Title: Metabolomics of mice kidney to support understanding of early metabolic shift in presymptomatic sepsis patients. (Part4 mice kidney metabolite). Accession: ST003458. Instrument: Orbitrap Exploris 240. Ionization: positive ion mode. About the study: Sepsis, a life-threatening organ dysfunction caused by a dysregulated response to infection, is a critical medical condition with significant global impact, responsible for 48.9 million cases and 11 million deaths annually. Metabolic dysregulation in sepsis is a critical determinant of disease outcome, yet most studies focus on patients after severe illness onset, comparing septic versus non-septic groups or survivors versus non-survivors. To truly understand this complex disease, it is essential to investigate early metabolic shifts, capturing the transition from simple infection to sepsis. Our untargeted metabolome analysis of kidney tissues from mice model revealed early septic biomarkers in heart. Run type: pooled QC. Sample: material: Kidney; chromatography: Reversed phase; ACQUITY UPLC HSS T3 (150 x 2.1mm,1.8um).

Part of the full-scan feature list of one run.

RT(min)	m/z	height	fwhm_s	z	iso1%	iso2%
4.50	356.193	5.2e5	3	-	-	-
4.50	318.177	5.0e5	4	1	12	-
4.50	260.197	4.0e5	3	1	13	-
4.50	74.060	3.4e5	12	-	-	-
4.50	281.519	3.2e5	3	-	-	-
4.50	301.151	2.8e5	3	-	-	-
4.51	279.101	3.5e5	4	-	-	-
4.51	331.234	2.8e5	3	-	-	-
4.53	289.151	4.5e5	3	-	-	-
4.53	249.108	3.0e5	3	-	-	-
4.54	261.145	1.9e6	3	-	-	-
4.54	326.182	5.6e5	3	-	-	-
4.54	150.077	3.0e5	3	-	-	-
4.55	381.159	1.1e6	3	-	-	-
4.55	343.725	1.0e6	2	2	34	-
4.55	276.101	6.0e5	4	-	-	-
4.55	389.240	2.8e5	2	-	-	-
4.55	458.236	2.5e5	3	-	-	-
4.56	247.129	1.7e6	3	1	14	-
4.56	187.108	1.6e6	3	-	-	-
4.56	631.123	1.3e6	2	-	-	-
4.56	576.324	1.0e6	2	2	55	-
4.56	288.665	6.0e5	2	-	-	-
4.56	402.524	5.5e5	2	-	-	-
4.57	344.709	3.8e5	2	-	-	-
4.57	252.965	2.9e5	3	-	-	-
4.58	180.102	5.1e5	3	-	-	-
4.59	104.071	2.1e6	3	-	-	-
4.59	254.489	1.8e6	3	3	37	-
4.59	383.229	9.5e5	3	-	-	-
4.59	310.140	9.3e5	3	-	-	-
4.59	229.118	6.8e5	3	-	-	-
4.59	262.140	6.4e5	5	-	-	-
4.59	408.190	5.0e5	3	-	-	-
4.59	197.090	4.2e5	3	-	-	-
4.59	347.229	3.8e5	3	-	-	-
4.59	297.108	2.7e5	3	-	-	-
4.61	344.147	1.1e6	3	1	13	-
4.61	277.158	9.3e5	3	2	25	-
4.61	283.129	9.2e5	3	1	12	-
4.61	266.139	2.5e5	3	-	-	-
4.61	255.132	2.5e5	3	-	-	-
4.62	245.077	1.1e6	3	-	-	-
4.62	468.220	6.6e5	3	1	26	-
4.62	410.234	2.8e5	2	-	-	-
4.63	422.256	7.1e5	2	2	43	-
4.63	217.118	5.6e5	3	-	-	-
4.63	150.058	5.2e5	3	-	-	-
4.63	464.801	5.0e5	2	2	49	-
4.63	90.055	3.0e5	3	-	-	-
4.64	331.234	7.9e5	3	-	-	-
4.64	222.656	6.3e5	3	-	-	-
4.64	407.177	4.6e5	3	-	-	-
4.64	390.704	3.7e5	3	2	39	-
4.65	232.129	1.3e6	3	1	10	-
4.65	214.119	1.0e6	3	-	-	-
4.65	278.117	1.0e6	3	-	-	-
4.65	215.103	1.0e6	3	1	11	-
4.65	267.145	3.0e5	3	-	-	-
4.66	287.669	5.0e5	3	-	-	-
4.66	259.104	4.1e5	3	-	-	-
4.66	86.060	3.3e5	3	-	-	-
4.67	373.256	1.1e6	3	1	18	-
4.67	112.050	6.7e5	3	-	-	-
4.67	196.181	4.8e5	3	-	-	-
4.67	388.256	4.4e5	3	-	-	-
4.67	586.849	3.4e5	3	2	51	-
4.68	383.138	8.7e5	3	-	-	-
4.68	282.142	5.6e5	3	-	-	-
4.68	235.129	3.1e5	3	-	-	-
4.70	204.134	1.8e6	3	-	-	-
4.70	354.202	8.8e5	3	-	-	-
4.70	144.066	3.6e5	3	-	-	-
4.70	255.095	2.5e5	4	-	-	-
4.71	359.204	6.4e5	3	-	-	-
4.71	258.156	5.1e5	3	-	-	-
4.71	222.656	4.3e5	3	-	-	-
4.71	303.166	4.2e5	3	-	-	-
4.72	530.634	8.7e5	2	3	96	-
4.72	436.199	3.1e5	3	-	-	-
4.72	357.250	3.0e5	3	-	-	-
4.72	325.148	2.4e5	3	-	-	-
4.73	80.049	1.0e6	9	-	-	-
4.73	307.025	6.4e5	3	-	-	-
4.73	345.028	4.6e5	3	-	-	-
4.73	347.028	4.6e5	3	-	-	-
4.73	365.174	4.1e5	3	-	-	-
4.73	309.023	3.3e5	3	-	-	-
4.73	222.980	2.9e5	3	-	-	-
4.73	79.042	2.7e5	3	-	-	-
4.74	185.165	1.1e6	3	1	13	-
4.74	145.049	8.1e5	3	-	-	-
4.74	225.085	3.1e5	3	-	-	-
4.74	90.055	2.9e5	5	-	-	-
4.74	185.042	2.8e5	3	-	-	-
4.74	114.055	2.7e5	4	-	-	-
4.75	86.096	1.1e6	3	-	-	-
4.75	251.106	9.8e5	3	-	-	-
4.75	269.161	6.9e5	4	-	-	-
4.75	258.174	6.9e5	3	2	23	-
4.75	416.262	3.9e5	3	-	-	-
4.75	255.132	3.7e5	2	-	-	-
4.75	384.188	2.8e5	3	-	-	-
4.76	375.187	2.9e5	3	1	14	-
4.76	318.166	2.6e5	3	-	-	-
4.76	200.103	2.4e5	3	-	-	-
4.78	117.959	9.5e5	8	-	-	-
4.79	218.139	2.0e6	3	1	11	-
4.79	286.187	8.7e5	3	1	13	-
4.79	377.197	5.5e5	3	-	-	-
4.80	303.145	1.6e6	3	1	17	-
4.80	166.072	1.3e6	3	1	8	-
4.80	233.113	1.3e6	3	1	9	-
4.80	301.187	6.0e5	3	2	24	-
4.80	264.144	4.6e5	5	1	13	-
4.80	427.230	4.0e5	3	-	-	-
4.80	269.150	2.8e5	3	-	-	-
4.81	388.173	9.7e5	3	-	-	-
4.81	112.050	7.0e5	3	-	-	-
4.81	488.265	6.7e5	3	2	52	-
4.81	339.059	6.2e5	3	-	-	-
4.81	276.155	6.0e5	4	-	-	-
4.81	359.240	5.8e5	3	-	-	-
4.81	322.080	3.6e5	3	-	-	-
4.81	675.331	2.7e5	3	-	-	-
4.82	229.155	8.5e5	3	1	12	-
4.82	337.714	6.9e5	3	2	35	-
4.82	407.207	4.5e5	3	-	-	-
4.82	397.124	3.9e5	2	-	-	-
4.82	236.128	2.9e5	9	1	14	-
4.82	72.044	2.6e5	3	-	-	-
4.84	245.161	2.7e5	3	-	-	-
4.84	592.655	2.6e5	3	-	-	-
4.85	156.138	3.8e5	3	-	-	-
4.85	384.188	3.2e5	4	-	-	-
4.85	445.277	3.1e5	3	-	-	-
4.85	404.250	2.6e5	3	-	-	-
4.86	260.149	1.4e6	3	-	-	-
4.86	215.103	1.2e6	4	-	-	-
4.86	416.262	6.2e5	3	1	18	-
4.86	417.246	4.8e5	3	-	-	-
4.86	311.124	4.8e5	3	-	-	-
4.86	174.124	3.5e5	3	-	-	-
4.86	388.219	3.4e5	3	-	-	-
4.86	228.087	2.7e5	4	1	9	-
4.87	359.265	1.0e6	3	1	17	-
4.87	252.159	8.6e5	9	1	16	-
4.87	258.174	3.3e5	4	2	27	-
4.88	205.118	1.9e6	3	1	9	-
4.88	232.124	1.2e6	3	2	22	-
4.88	463.241	9.9e5	3	1	22	-
4.88	306.166	6.1e5	3	1	13	-
4.88	345.213	5.7e5	3	-	-	-
4.88	317.218	4.5e5	3	-	-	-
4.88	288.156	4.1e5	3	-	-	-
4.88	445.733	3.9e5	3	2	42	-
4.88	260.160	3.7e5	3	1	13	-
4.88	333.682	2.5e5	2	-	-	-
4.89	129.055	2.7e5	4	-	-	-
4.91	196.097	1.5e6	3	-	-	-
4.91	389.223	7.0e5	3	3	63	-
4.91	317.182	3.2e5	3	-	-	-
4.92	435.202	1.4e6	3	1	17	-
4.92	359.240	1.3e6	3	1	16	-
4.92	337.191	3.5e5	3	-	-	-
4.92	293.675	2.8e5	3	-	-	-
4.93	388.238	1.1e6	3	2	42	-
4.93	164.057	9.3e5	4	-	-	-
4.93	222.656	8.9e5	3	2	16	-
4.93	165.041	6.0e5	3	-	-	-
4.93	259.161	5.1e5	3	3	42	-
4.93	317.698	4.5e5	3	-	-	-
4.93	535.306	3.6e5	3	3	86	-
4.94	260.197	1.3e6	3	-	-	-
4.94	154.050	1.2e6	3	-	-	-
4.94	113.035	1.0e6	3	-	-	-
4.94	175.048	7.5e5	3	-	-	-
4.94	489.249	3.4e5	3	-	-	-
4.94	168.066	3.3e5	3	-	-	-
4.94	81.033	3.0e5	3	-	-	-
4.94	238.144	2.9e5	13	-	-	-
4.95	253.118	1.1e6	3	-	-	-
4.95	291.672	9.6e5	3	2	31	-
4.95	356.745	8.7e5	3	2	40	-
4.95	411.272	6.6e5	3	1	23	-
4.95	430.241	6.3e5	3	-	-	-
4.95	270.156	6.1e5	3	-	-	-
4.95	398.204	6.0e5	3	-	-	-
4.95	262.165	6.0e5	3	-	-	-
4.95	206.139	5.1e5	3	-	-	-
4.95	359.265	4.0e5	3	-	-	-
4.95	197.626	3.9e5	3	-	-	-
4.95	260.635	2.7e5	2	-	-	-
4.95	278.125	2.5e5	3	-	-	-
4.96	112.050	2.9e5	3	-	-	-
4.98	264.144	4.5e5	6	1	12	-
4.98	292.133	3.9e5	4	-	-	-
4.98	231.134	3.8e5	3	-	-	-
4.98	176.092	3.8e5	3	-	-	-
4.98	301.151	3.5e5	3	-	-	-
4.98	258.174	3.0e5	3	-	-	-
4.98	381.213	2.8e5	3	-	-	-
4.98	246.134	2.7e5	6	-	-	-
4.99	384.704	2.2e6	3	2	39	-
4.99	482.236	1.7e6	3	1	23	4
4.99	86.060	7.1e5	3	-	-	-
4.99	465.293	3.8e5	3	3	62	-
4.99	146.081	2.7e5	3	-	-	-
4.99	484.300	2.5e5	3	3	87	-
5.00	239.103	1.8e6	3	-	-	-
5.00	385.129	9.8e5	3	-	-	-
5.00	417.246	4.6e5	3	-	-	-
5.00	478.108	3.7e5	3	-	-	-
5.00	568.976	2.5e5	3	3	68	-
5.01	244.129	7.3e5	3	-	-	-
5.01	225.121	6.4e5	3	-	-	-
5.02	498.256	1.1e6	3	1	25	-
5.02	222.112	9.7e5	13	-	-	-
5.02	246.145	9.4e5	3	-	-	-
5.02	467.267	8.6e5	3	2	59	-
5.02	147.047	4.2e5	3	-	-	-
5.02	322.215	2.8e5	3	-	-	-
5.02	320.170	2.8e5	3	1	22	-
5.02	164.074	2.7e5	3	-	-	-
5.02	263.124	2.5e5	3	-	-	-
5.03	340.198	5.3e5	3	-	-	-
5.03	328.696	3.7e5	3	2	27	-
5.03	70.065	3.5e5	3	-	-	-
5.03	437.251	3.4e5	3	-	-	-
5.03	271.500	3.3e5	3	-	-	-
5.03	155.082	3.0e5	3	-	-	-
5.03	466.241	2.8e5	3	-	-	-
5.03	406.746	2.8e5	3	-	-	-
5.03	432.209	2.4e5	3	-	-	-
5.04	387.272	2.0e6	3	1	19	-
5.04	436.272	8.9e5	3	2	51	-
5.04	257.113	7.8e5	3	-	-	-
5.04	632.842	6.3e5	3	2	62	-
5.04	359.265	5.7e5	3	-	-	-
5.04	326.182	5.6e5	3	-	-	-
5.04	422.230	3.1e5	3	3	55	-
5.05	359.240	1.4e6	3	1	16	-
5.05	471.220	1.1e6	3	1	21	-
5.05	515.192	8.8e5	3	-	-	-
5.05	459.293	7.0e5	3	-	-	-
5.05	80.049	6.9e5	102	-	-	-
5.05	276.144	6.0e5	3	-	-	-
5.05	370.209	5.4e5	3	-	-	-
5.05	187.108	5.3e5	3	-	-	-
5.05	369.013	4.1e5	3	-	-	-
5.05	556.284	3.7e5	3	-	-	-
5.05	317.182	3.2e5	5	-	-	-
5.05	599.091	2.6e5	3	1	28	-
5.07	310.176	2.0e6	9	1	17	-
5.07	307.044	1.3e6	5	1	13	7
5.07	153.066	1.1e6	3	-	-	-
5.07	575.125	9.5e5	3	1	33	-
5.07	138.043	5.3e5	4	-	-	-
5.07	460.288	5.0e5	3	1	20	-
5.07	630.167	4.6e5	3	-	-	-
5.07	409.220	4.4e5	3	-	-	-
5.07	366.698	3.5e5	2	2	45	-
5.07	129.055	3.0e5	3	-	-	-
5.08	417.246	1.7e6	3	1	18	-
5.08	217.118	1.7e6	3	-	-	-
5.08	319.709	8.9e5	3	2	35	-
5.08	485.199	6.3e5	3	-	-	-
5.08	375.235	5.8e5	3	-	-	-
5.08	442.769	4.9e5	2	2	62	-
5.08	388.256	4.5e5	3	1	15	-
5.08	416.006	2.6e5	3	-	-	-
5.08	147.076	2.5e5	3	-	-	-
5.09	345.225	1.0e6	3	-	-	-
5.09	201.123	1.0e6	3	-	-	-
5.09	223.118	9.5e5	15	1	12	-
5.09	274.176	8.7e5	3	-	-	-
5.09	316.187	5.0e5	3	-	-	-
5.09	502.786	4.8e5	3	2	60	-
5.09	515.793	4.2e5	3	2	39	-
5.09	427.267	3.5e5	3	2	42	-
5.09	199.144	2.7e5	3	-	-	-
5.09	288.144	2.5e5	3	-	-	-
5.10	388.154	1.1e6	3	1	21	-
5.10	466.241	8.2e5	3	1	22	-
5.10	479.256	3.8e5	3	2	38	-
5.10	225.645	3.6e5	3	-	-	-
5.11	222.079	5.7e5	3	-	-	-
5.11	359.265	5.6e5	3	1	18	-
5.11	269.113	5.2e5	3	-	-	-
5.11	374.240	4.6e5	3	-	-	-
5.11	303.166	3.0e5	3	-	-	-
5.12	86.096	2.1e6	2	1	12	-
5.12	284.099	1.4e6	3	-	-	-
5.12	152.057	1.2e6	3	-	-	-
5.12	428.287	5.9e5	3	1	19	-
5.12	306.081	4.1e5	3	-	-	-
5.12	284.166	3.6e5	2	-	-	-
5.12	374.204	3.1e5	3	-	-	-
5.12	488.235	2.8e5	3	-	-	-
5.13	331.198	6.3e5	3	1	18	-
5.13	284.124	6.3e5	3	-	-	-
5.13	302.135	6.1e5	3	-	-	-
5.13	342.127	5.5e5	3	-	-	-
5.13	331.234	5.3e5	3	1	14	-
5.13	290.171	4.9e5	3	1	15	-
5.13	332.182	4.4e5	3	-	-	-
5.13	490.599	3.9e5	3	3	83	-
5.13	471.220	3.2e5	3	-	-	-
5.13	320.145	3.1e5	3	-	-	-
5.13	267.097	2.5e5	3	-	-	-
5.14	225.121	9.2e5	3	-	-	-
5.14	430.229	5.5e5	3	-	-	-
5.14	529.309	4.4e5	3	-	-	-
5.14	405.271	3.8e5	3	-	-	-
5.14	478.244	2.9e5	3	-	-	-
5.15	280.129	1.3e6	3	-	-	-
5.15	246.145	9.3e5	3	-	-	-
5.15	89.060	9.0e5	3	-	-	-
5.15	588.310	4.3e5	3	-	-	-
5.15	173.078	3.1e5	3	-	-	-
5.15	344.674	3.0e5	3	2	48	-
5.15	239.103	2.5e5	3	-	-	-
5.17	409.219	7.7e5	3	1	18	17
5.17	241.118	7.1e5	3	-	-	-
5.17	240.134	5.7e5	3	-	-	-
5.17	258.145	5.6e5	3	-	-	-
5.17	296.124	4.9e5	3	1	11	-
5.17	529.825	4.1e5	3	2	56	-
5.17	353.553	3.9e5	3	3	52	-
5.17	317.218	2.8e5	3	-	-	-
5.17	361.208	2.6e5	3	1	22	-
5.18	259.079	1.7e6	3	-	-	-
5.18	219.086	9.2e5	3	-	-	-
5.18	141.018	6.3e5	3	-	-	-
5.18	245.113	6.3e5	3	-	-	-
5.18	201.076	6.0e5	3	-	-	-
5.18	533.293	5.8e5	3	1	22	-
5.18	177.039	5.0e5	3	-	-	-
5.18	495.169	4.0e5	3	-	-	-
5.18	85.028	3.9e5	3	-	-	-
5.18	495.249	3.0e5	3	2	54	-
5.18	318.166	2.4e5	3	-	-	-
5.19	499.288	1.8e6	3	1	25	-
5.19	473.308	1.0e6	3	1	21	-
5.19	276.155	9.0e5	3	-	-	-
5.19	253.093	7.2e5	3	-	-	-
5.19	90.055	7.2e5	3	-	-	-
5.19	292.169	5.5e5	3	-	-	-
5.19	114.055	4.4e5	3	-	-	-
5.19	298.137	3.9e5	3	-	-	-
5.19	293.113	3.7e5	3	-	-	-
5.19	215.660	3.5e5	4	2	14	-
5.19	444.261	3.4e5	3	-	-	-
5.19	467.225	3.3e5	3	-	-	-
5.19	203.103	2.6e5	2	-	-	-
5.20	253.118	1.7e6	3	1	29	-
5.20	243.183	6.8e5	2	-	-	-
5.20	460.276	6.5e5	3	1	19	-
5.20	291.049	6.1e5	3	-	-	-
5.20	345.213	4.2e5	3	-	-	-
5.20	485.359	3.7e5	2	-	-	-
5.20	236.128	2.6e5	9	-	-	-
5.21	334.690	2.0e6	3	2	40	-
5.21	99.044	1.7e6	3	-	-	-
5.21	400.201	1.6e6	3	2	40	-
5.21	287.171	5.8e5	3	2	26	-
5.21	289.176	4.8e5	3	-	-	-
5.21	387.272	4.7e5	3	1	26	-
5.21	444.293	4.0e5	3	-	-	-
5.21	573.336	3.7e5	3	-	-	-
5.21	375.188	2.8e5	3	-	-	-
5.22	359.240	9.7e5	3	1	15	21
5.22	318.185	2.6e5	3	-	-	-
5.23	556.309	2.1e6	3	1	27	7
5.23	310.140	1.4e6	3	1	14	-
5.23	208.133	1.1e6	5	1	14	-
5.23	373.185	8.3e5	3	2	37	-
5.23	486.304	8.0e5	3	-	-	-
5.23	244.191	6.6e5	3	-	-	-
5.23	243.655	6.1e5	3	-	-	-
5.23	276.144	5.1e5	3	-	-	-
5.23	555.253	3.7e5	3	-	-	-
5.23	272.172	2.6e5	3	-	-	-
5.24	144.065	1.2e6	2	1	15	20
5.24	488.283	4.5e5	3	-	-	-
5.24	389.251	4.3e5	3	1	14	-
5.24	331.234	3.4e5	3	-	-	-
5.26	211.105	1.3e6	3	-	-	-
5.26	152.057	1.1e6	2	-	-	-
5.26	183.113	2.7e5	3	-	-	-
5.27	549.617	6.6e5	3	3	88	-
5.27	324.192	4.8e5	3	-	-	-
5.27	166.047	4.2e5	3	-	-	-
5.27	268.104	3.9e5	3	-	-	-
5.27	424.199	3.6e5	3	2	40	-
5.27	126.055	3.5e5	3	-	-	-
5.27	239.648	3.3e5	3	-	-	-
5.27	290.086	2.5e5	3	-	-	-
5.28	120.065	1.1e6	3	-	-	-
5.28	241.116	1.1e6	3	1	9	-
